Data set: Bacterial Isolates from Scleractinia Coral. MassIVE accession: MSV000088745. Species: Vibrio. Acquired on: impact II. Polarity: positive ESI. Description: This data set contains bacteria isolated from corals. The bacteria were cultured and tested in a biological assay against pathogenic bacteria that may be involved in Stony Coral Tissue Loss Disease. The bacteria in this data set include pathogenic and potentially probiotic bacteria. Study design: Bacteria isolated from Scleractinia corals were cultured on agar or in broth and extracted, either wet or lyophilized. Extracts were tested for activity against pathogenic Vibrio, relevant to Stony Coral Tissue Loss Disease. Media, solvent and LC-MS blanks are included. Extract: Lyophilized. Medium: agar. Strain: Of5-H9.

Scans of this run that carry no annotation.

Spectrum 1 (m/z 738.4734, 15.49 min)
- 83.085   2%
- 97.101   3%
- 259.210   6%
- 287.204   100%
- 597.453   10%
- 738.472   32%

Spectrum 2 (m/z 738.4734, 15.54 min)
- 83.085   2%
- 97.101   3%
- 259.209   7%
- 273.188   3%
- 287.204   100%
- 288.207   19%
- 305.214   3%
- 597.454   18%
- 738.472   40%

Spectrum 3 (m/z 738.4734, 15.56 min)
- 83.086   3%
- 95.086   2%
- 97.101   3%
- 259.209   7%
- 269.194   2%
- 273.189   4%
- 287.205   100%
- 288.207   21%
- 305.215   3%
- 597.454   21%
- 738.474   45%

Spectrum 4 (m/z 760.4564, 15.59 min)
- 120.966   9%
- 164.008   13%
- 259.172   3%
- 273.189   4%
- 287.204   24%
- 327.196   11%
- 585.455   5%
- 619.436   72%
- 760.454   100%

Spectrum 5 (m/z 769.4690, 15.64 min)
- 81.070   5%
- 95.086   5%
- 109.101   5%
- 123.117   4%
- 135.117   3%
- 259.209   6%
- 273.189   9%
- 285.188   13%
- 287.204   100%
- 299.206   5%
- 597.454   45%
- 769.467   20%

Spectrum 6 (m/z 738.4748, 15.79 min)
- 83.086   2%
- 95.086   2%
- 97.102   3%
- 259.209   6%
- 273.189   4%
- 287.204   100%
- 288.207   15%
- 305.214   2%
- 597.455   13%
- 738.472   33%

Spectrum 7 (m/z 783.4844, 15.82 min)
- 83.085   4%
- 95.086   5%
- 97.101   6%
- 109.101   4%
- 111.117   3%
- 121.101   3%
- 123.117   3%
- 135.117   3%
- 184.073   2%
- 259.209   6%
- 273.189   16%
- 287.204   100%
- 301.220   97%
- 609.454   2%
- 611.469   65%
- 783.482   25%

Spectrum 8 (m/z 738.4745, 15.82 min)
- 83.085   3%
- 95.085   3%
- 97.101   3%
- 109.101   2%
- 259.209   6%
- 273.189   5%
- 287.204   100%
- 305.215   2%
- 321.242   3%
- 597.454   14%
- 738.473   38%

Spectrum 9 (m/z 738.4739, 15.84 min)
- 83.086   3%
- 95.086   4%
- 97.101   3%
- 109.101   3%
- 259.173   6%
- 273.188   6%
- 285.189   4%
- 287.204   100%
- 311.259   2%
- 321.243   3%
- 332.259   3%
- 597.454   13%
- 738.473   37%

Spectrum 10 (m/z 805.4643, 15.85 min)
- 176.993   2%
- 195.003   31%
- 287.204   8%
- 301.220   7%
- 327.197   4%
- 367.227   3%
- 633.452   73%
- 805.465   100%

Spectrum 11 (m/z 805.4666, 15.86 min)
- 195.003   30%
- 287.204   9%
- 301.221   7%
- 341.212   3%
- 367.226   2%
- 569.455   3%
- 633.452   68%
- 805.464   100%

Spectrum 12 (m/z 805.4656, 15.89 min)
- 195.003   34%
- 287.204   7%
- 327.195   4%
- 633.452   63%
- 805.464   100%

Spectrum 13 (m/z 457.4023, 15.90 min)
- 70.065   17%
- 88.075   4%
- 116.071   48%
- 158.082   14%
- 457.400   100%

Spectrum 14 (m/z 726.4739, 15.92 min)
- 97.101   7%
- 121.100   4%
- 259.173   44%
- 273.189   46%
- 287.204   100%
- 301.220   18%
- 585.452   25%
- 726.471   70%

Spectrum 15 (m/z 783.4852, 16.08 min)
- 69.070   3%
- 81.070   5%
- 97.101   7%
- 109.101   4%
- 121.101   4%
- 123.117   3%
- 135.118   3%
- 184.073   7%
- 259.209   5%
- 273.188   12%
- 287.204   91%
- 301.220   100%
- 319.232   3%
- 611.470   63%
- 783.483   28%

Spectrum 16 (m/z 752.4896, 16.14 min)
- 83.085   5%
- 95.086   4%
- 97.101   5%
- 109.101   3%
- 111.116   2%
- 121.101   3%
- 123.116   2%
- 135.117   3%
- 259.209   5%
- 273.188   15%
- 287.204   100%
- 301.219   95%
- 611.470   19%
- 752.488   68%

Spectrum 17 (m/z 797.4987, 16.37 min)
- 83.085   4%
- 97.101   5%
- 109.102   4%
- 135.117   2%
- 184.074   4%
- 259.210   5%
- 287.204   100%
- 301.220   28%
- 315.235   41%
- 625.485   50%
- 797.500   24%

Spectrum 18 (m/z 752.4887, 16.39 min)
- 83.086   4%
- 95.086   4%
- 97.101   5%
- 109.101   3%
- 111.117   2%
- 121.101   3%
- 123.117   2%
- 135.117   2%
- 259.209   4%
- 273.189   10%
- 287.204   77%
- 301.220   100%
- 315.236   3%
- 611.470   18%
- 752.488   58%

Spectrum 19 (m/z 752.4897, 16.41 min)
- 83.085   5%
- 95.085   5%
- 97.101   5%
- 109.101   4%
- 121.102   3%
- 123.116   2%
- 135.117   3%
- 259.209   4%
- 273.188   8%
- 287.204   74%
- 301.220   100%
- 315.236   2%
- 611.469   19%
- 752.488   61%

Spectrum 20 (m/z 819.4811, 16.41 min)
- 195.003   34%
- 287.204   8%
- 315.236   4%
- 348.253   7%
- 647.468   60%
- 819.480   100%

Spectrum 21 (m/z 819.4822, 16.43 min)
- 195.003   32%
- 315.237   5%
- 348.253   5%
- 395.262   2%
- 647.467   60%
- 819.479   100%

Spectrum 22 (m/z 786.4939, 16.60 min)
- 85.065   2%
- 184.074   53%
- 220.170   100%
- 221.174   14%
- 276.197   8%
- 287.204   2%
- 304.227   8%
- 322.238   10%
- 378.264   2%
- 614.478   10%
- 786.489   27%

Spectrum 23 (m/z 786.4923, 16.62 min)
- 184.073   42%
- 218.155   10%
- 220.170   100%
- 221.174   15%
- 276.196   7%
- 302.211   6%
- 304.228   8%
- 322.238   11%
- 378.264   3%
- 614.477   15%
- 753.482   8%
- 786.491   28%

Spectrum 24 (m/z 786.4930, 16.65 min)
- 184.073   31%
- 218.154   16%
- 220.170   100%
- 276.196   8%
- 287.204   4%
- 302.212   7%
- 304.228   7%
- 311.258   4%
- 320.223   7%
- 322.238   12%
- 378.265   3%
- 614.478   13%
- 753.479   10%
- 786.490   26%

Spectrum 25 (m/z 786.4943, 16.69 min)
- 85.065   2%
- 121.102   2%
- 184.073   54%
- 218.154   42%
- 220.170   100%
- 221.172   18%
- 274.181   8%
- 287.204   10%
- 302.212   16%
- 304.227   8%
- 311.257   4%
- 320.222   15%
- 322.238   11%
- 376.249   4%
- 614.478   12%
- 753.480   27%
- 786.490   28%

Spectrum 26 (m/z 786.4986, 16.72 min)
- 95.086   4%
- 121.102   3%
- 184.074   68%
- 218.154   45%
- 220.170   100%
- 221.172   16%
- 287.205   13%
- 289.216   9%
- 302.213   18%
- 304.227   9%
- 311.257   6%
- 320.223   18%
- 322.238   11%
- 345.243   3%
- 376.248   4%
- 614.479   17%
- 753.481   32%
- 786.492   30%

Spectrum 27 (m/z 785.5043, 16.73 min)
- 81.070   3%
- 95.086   4%
- 184.074   47%
- 218.155   44%
- 220.170   100%
- 221.173   13%
- 287.205   14%
- 289.217   7%
- 302.213   17%
- 304.227   9%
- 320.223   21%
- 322.239   12%
- 376.250   4%
- 614.480   17%
- 753.481   30%

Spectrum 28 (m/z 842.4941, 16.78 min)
- 81.070   2%
- 121.102   3%
- 135.117   2%
- 142.027   3%
- 155.011   17%
- 237.223   8%
- 311.258   100%
- 434.267   7%
- 842.493   53%

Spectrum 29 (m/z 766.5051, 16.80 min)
- 83.085   4%
- 97.101   4%
- 123.118   2%
- 259.208   5%
- 287.205   100%
- 301.220   16%
- 305.215   3%
- 315.236   15%
- 348.254   3%
- 625.487   9%
- 764.486   5%
- 766.505   39%

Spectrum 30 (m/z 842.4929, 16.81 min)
- 95.085   2%
- 135.118   2%
- 142.026   3%
- 155.011   18%
- 237.222   7%
- 311.259   100%
- 434.267   6%
- 842.493   51%

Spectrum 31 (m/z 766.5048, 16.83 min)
- 83.086   3%
- 97.101   4%
- 109.102   3%
- 121.101   2%
- 259.210   6%
- 287.204   100%
- 301.220   18%
- 315.236   22%
- 332.260   3%
- 348.253   3%
- 625.486   13%
- 766.504   50%

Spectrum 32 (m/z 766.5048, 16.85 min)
- 83.086   3%
- 97.101   3%
- 111.117   2%
- 259.210   4%
- 287.204   100%
- 301.220   20%
- 305.215   2%
- 315.235   29%
- 332.260   2%
- 348.254   2%
- 625.484   11%
- 766.504   46%

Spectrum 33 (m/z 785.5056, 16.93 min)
- 81.069   2%
- 95.085   3%
- 121.101   3%
- 184.073   55%
- 218.155   13%
- 220.170   10%
- 276.197   21%
- 289.217   15%
- 303.244   21%
- 321.254   10%
- 345.243   8%
- 359.269   14%
- 377.280   4%
- 457.245   2%
- 613.493   100%
- 753.480   8%
- 785.506   92%

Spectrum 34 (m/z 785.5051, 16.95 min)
- 95.085   5%
- 109.102   3%
- 121.100   3%
- 135.117   3%
- 184.073   86%
- 218.154   21%
- 276.196   19%
- 289.217   16%
- 303.244   22%
- 320.223   11%
- 359.270   15%
- 613.492   98%
- 753.483   7%
- 785.505   100%

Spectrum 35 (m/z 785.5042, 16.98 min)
- 86.097   5%
- 125.000   4%
- 184.074   100%
- 218.154   21%
- 220.170   10%
- 276.196   16%
- 289.217   14%
- 303.244   20%
- 321.253   9%
- 359.270   13%
- 613.493   84%
- 753.481   8%
- 785.507   84%

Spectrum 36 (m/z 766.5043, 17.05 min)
- 83.085   4%
- 95.086   4%
- 97.101   5%
- 109.101   3%
- 111.117   3%
- 121.101   3%
- 135.117   3%
- 259.209   3%
- 287.204   77%
- 301.220   39%
- 306.209   2%
- 315.235   100%
- 332.258   2%
- 625.486   17%
- 766.504   66%

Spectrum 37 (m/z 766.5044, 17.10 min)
- 83.085   4%
- 95.085   4%
- 97.101   5%
- 109.101   3%
- 111.117   2%
- 121.101   2%
- 135.116   2%
- 259.209   3%
- 287.204   60%
- 301.219   37%
- 315.235   100%
- 625.485   16%
- 766.503   57%

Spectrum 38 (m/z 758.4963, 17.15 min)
- 95.086   4%
- 165.127   3%
- 195.003   12%
- 220.170   62%
- 276.196   4%
- 289.217   9%
- 304.228   5%
- 307.227   12%
- 311.259   3%
- 322.237   6%
- 348.254   100%
- 362.270   8%
- 445.247   4%
- 615.473   8%
- 617.478   7%
- 740.484   5%
- 756.491   20%
- 758.495   22%

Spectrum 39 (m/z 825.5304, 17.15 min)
- 97.101   4%
- 109.101   3%
- 195.003   9%
- 287.242   5%
- 301.221   4%
- 315.235   100%
- 329.251   7%
- 362.271   7%
- 653.516   34%
- 825.529   21%

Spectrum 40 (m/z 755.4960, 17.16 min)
- 95.086   2%
- 195.003   4%
- 220.170   100%
- 276.197   7%
- 289.216   2%
- 304.228   8%
- 311.258   4%
- 322.238   12%
- 348.254   17%
- 362.269   4%
- 378.265   2%
- 614.478   9%
- 755.498   31%

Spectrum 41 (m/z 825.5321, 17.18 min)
- 83.085   4%
- 97.101   5%
- 195.002   8%
- 315.236   100%
- 329.252   9%
- 362.269   12%
- 653.517   32%
- 825.529   23%

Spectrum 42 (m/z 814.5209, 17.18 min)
- 184.073   16%
- 220.170   100%
- 221.173   14%
- 322.239   13%
- 339.291   3%
- 642.509   11%
- 814.523   33%

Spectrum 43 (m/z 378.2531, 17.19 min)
- 81.070   4%
- 94.065   11%
- 220.170   100%
- 234.186   16%
- 307.743   59%

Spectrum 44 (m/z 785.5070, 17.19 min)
- 95.085   2%
- 184.074   80%
- 195.003   6%
- 220.170   41%
- 276.196   11%
- 303.243   7%
- 322.240   3%
- 348.253   100%
- 359.269   4%
- 613.494   31%
- 785.507   38%

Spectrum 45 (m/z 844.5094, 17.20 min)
- 95.085   3%
- 155.011   18%
- 195.003   2%
- 237.221   6%
- 311.259   18%
- 313.274   100%
- 434.266   8%
- 842.493   3%
- 844.509   59%

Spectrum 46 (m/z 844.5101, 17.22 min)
- 95.086   2%
- 142.026   3%
- 155.011   15%
- 237.222   6%
- 311.259   15%
- 313.274   100%
- 434.267   7%
- 685.482   4%
- 844.510   54%

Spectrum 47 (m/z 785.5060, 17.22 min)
- 95.085   3%
- 184.074   71%
- 220.171   18%
- 289.217   9%
- 327.291   3%
- 345.243   4%
- 348.254   100%
- 613.496   20%
- 615.499   13%
- 783.529   7%
- 785.508   31%

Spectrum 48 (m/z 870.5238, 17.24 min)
- 81.070   3%
- 95.085   3%
- 155.010   18%
- 311.258   24%
- 339.290   100%
- 434.266   5%
- 870.522   64%

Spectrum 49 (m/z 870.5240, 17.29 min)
- 81.070   2%
- 97.101   3%
- 109.101   3%
- 135.117   4%
- 142.025   3%
- 155.010   21%
- 237.221   6%
- 280.263   4%
- 311.258   24%
- 339.289   100%
- 434.266   7%
- 711.494   6%
- 870.522   65%

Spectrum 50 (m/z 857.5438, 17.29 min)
- 130.065   31%
- 155.011   3%
- 184.112   43%
- 186.127   100%
- 264.196   37%
- 282.207   10%
- 311.257   81%
- 330.242   6%
- 348.254   6%
- 362.173   2%
- 410.209   2%
- 428.219   3%
- 447.300   9%
- 465.310   5%
- 500.411   3%
- 672.421   57%
- 720.459   6%
- 855.524   39%

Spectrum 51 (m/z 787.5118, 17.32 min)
- 86.096   2%
- 124.999   3%
- 184.073   100%
- 220.170   9%
- 289.216   12%
- 348.253   23%
- 362.268   13%
- 613.492   7%
- 615.496   10%
- 785.506   10%

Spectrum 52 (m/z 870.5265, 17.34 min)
- 95.086   5%
- 111.117   3%
- 123.116   2%
- 142.025   3%
- 155.010   23%
- 237.221   9%
- 280.264   4%
- 311.258   27%
- 339.289   100%
- 870.523   69%

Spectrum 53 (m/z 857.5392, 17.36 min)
- 130.065   32%
- 155.010   3%
- 184.113   30%
- 186.128   100%
- 264.196   41%
- 282.206   11%
- 311.258   62%
- 327.290   5%
- 348.253   5%
- 447.302   7%
- 500.410   5%
- 545.278   2%
- 672.422   59%
- 720.458   5%
- 855.526   24%

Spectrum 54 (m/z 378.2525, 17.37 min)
- 81.069   4%
- 85.064   5%
- 94.065   14%
- 121.101   2%
- 142.026   31%
- 220.169   100%
- 234.184   19%
- 280.263   13%
- 304.227   5%
- 307.742   50%
- 322.237   5%

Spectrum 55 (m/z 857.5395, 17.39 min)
- 130.065   35%
- 184.111   27%
- 186.128   100%
- 246.184   5%
- 264.196   40%
- 282.206   10%
- 311.258   55%
- 327.289   11%
- 348.251   5%
- 447.298   5%
- 672.421   54%
- 855.526   25%

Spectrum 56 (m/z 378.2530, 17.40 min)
- 83.086   4%
- 94.065   9%
- 142.027   36%
- 220.170   100%
- 280.264   12%
- 307.742   62%
- 322.237   6%

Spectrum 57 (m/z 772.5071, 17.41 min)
- 95.086   3%
- 121.101   2%
- 165.127   4%
- 191.145   2%
- 261.221   3%
- 289.216   19%
- 307.228   9%
- 311.258   6%
- 345.243   6%
- 348.253   14%
- 362.268   100%
- 599.465   8%
- 613.479   3%
- 738.469   2%
- 754.499   8%
- 772.509   10%

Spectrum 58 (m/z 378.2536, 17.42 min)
- 83.085   5%
- 94.066   11%
- 121.102   3%
- 142.027   27%
- 220.170   100%
- 234.185   17%
- 280.263   10%
- 307.743   42%

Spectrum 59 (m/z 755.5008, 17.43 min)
- 81.069   3%
- 95.085   4%
- 220.170   100%
- 276.196   7%
- 287.204   9%
- 289.216   5%
- 304.228   13%
- 311.258   22%
- 315.237   3%
- 322.238   13%
- 332.259   6%
- 346.274   41%
- 362.269   8%
- 364.285   17%
- 444.252   6%
- 614.480   10%
- 755.498   55%

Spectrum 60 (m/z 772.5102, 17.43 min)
- 95.086   3%
- 121.102   3%
- 135.116   2%
- 165.127   5%
- 191.142   3%
- 261.222   4%
- 289.217   21%
- 307.227   13%
- 311.258   6%
- 318.243   2%
- 345.243   6%
- 348.254   21%
- 362.269   100%
- 599.467   8%
- 631.493   4%
- 738.470   4%
- 754.500   11%
- 772.512   13%

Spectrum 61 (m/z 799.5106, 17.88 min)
- 83.085   5%
- 95.085   8%
- 121.102   4%
- 184.073   100%
- 289.217   46%
- 345.242   18%
- 627.500   59%
- 766.501   6%
- 797.540   14%
- 799.517   41%

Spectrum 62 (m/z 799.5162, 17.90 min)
- 95.085   9%
- 121.101   4%
- 184.073   100%
- 191.143   9%
- 289.216   57%
- 332.258   11%
- 339.290   19%
- 345.243   28%
- 363.254   7%
- 627.498   82%
- 766.498   8%
- 797.541   14%
- 799.515   38%

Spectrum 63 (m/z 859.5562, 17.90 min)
- 130.065   30%
- 184.112   20%
- 186.128   100%
- 264.195   35%
- 278.211   7%
- 282.206   10%
- 297.242   6%
- 313.274   45%
- 348.254   5%
- 447.301   5%
- 502.425   3%
- 672.421   7%
- 674.438   52%
- 857.542   21%

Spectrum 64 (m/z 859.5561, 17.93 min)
- 130.065   35%
- 184.112   27%
- 186.128   100%
- 264.196   39%
- 282.207   10%
- 297.243   6%
- 313.275   51%
- 330.245   4%
- 348.254   4%
- 447.300   6%
- 502.423   4%
- 672.423   7%
- 674.439   55%
- 857.542   23%

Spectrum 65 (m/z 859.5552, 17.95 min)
- 130.065   33%
- 184.112   30%
- 186.128   100%
- 264.196   38%
- 278.212   6%
- 282.207   11%
- 297.243   4%
- 313.274   46%
- 348.255   5%
- 447.302   7%
- 465.314   3%
- 502.426   3%
- 672.424   6%
- 674.439   51%
- 857.543   31%

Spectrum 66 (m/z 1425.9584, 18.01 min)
- 311.257   15%
- 535.472   100%
- 547.473   100%
- 707.489   4%
- 1425.962   36%

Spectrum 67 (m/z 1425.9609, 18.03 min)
- 237.221   3%
- 311.259   13%
- 535.472   100%
- 547.472   94%
- 707.486   4%
- 1425.964   31%

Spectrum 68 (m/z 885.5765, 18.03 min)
- 130.065   31%
- 184.112   23%
- 186.128   100%
- 264.196   41%
- 282.207   14%
- 339.289   43%
- 447.301   4%
- 528.443   4%
- 700.454   54%
- 883.557   20%

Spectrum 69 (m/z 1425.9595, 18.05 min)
- 237.222   2%
- 311.258   16%
- 535.472   100%
- 547.472   98%
- 575.502   8%
- 707.485   4%
- 719.486   3%
- 1425.961   32%

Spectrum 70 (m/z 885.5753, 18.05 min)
- 130.065   32%
- 184.112   22%
- 186.128   100%
- 264.196   45%
- 282.207   12%
- 339.289   46%
- 348.253   4%
- 447.303   6%
- 528.440   5%
- 700.454   61%
- 883.557   22%

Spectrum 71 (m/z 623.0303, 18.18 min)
- 130.065   39%
- 186.128   73%
- 187.132   9%
- 269.937   13%
- 287.947   8%
- 289.944   16%
- 290.927   12%
- 309.952   8%
- 331.955   30%
- 351.961   23%
- 353.956   11%
- 393.971   41%
- 413.977   30%
- 455.989   29%
- 477.991   45%
- 540.007   81%
- 558.018   27%
- 623.032   100%

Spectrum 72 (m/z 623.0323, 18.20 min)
- 130.065   60%
- 186.128   100%
- 187.131   13%
- 245.938   3%
- 269.937   6%
- 289.943   9%
- 291.939   7%
- 309.952   5%
- 331.954   15%
- 351.960   10%
- 353.954   5%
- 373.965   4%
- 393.970   18%
- 413.978   14%
- 415.972   13%
- 455.987   12%
- 540.006   43%
- 623.032   52%

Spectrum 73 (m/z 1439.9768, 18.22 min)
- 195.003   4%
- 311.258   10%
- 535.471   100%
- 561.487   94%
- 1439.977   37%

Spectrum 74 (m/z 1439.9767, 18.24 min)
- 195.003   2%
- 311.259   10%
- 535.472   100%
- 561.488   89%
- 1439.979   39%
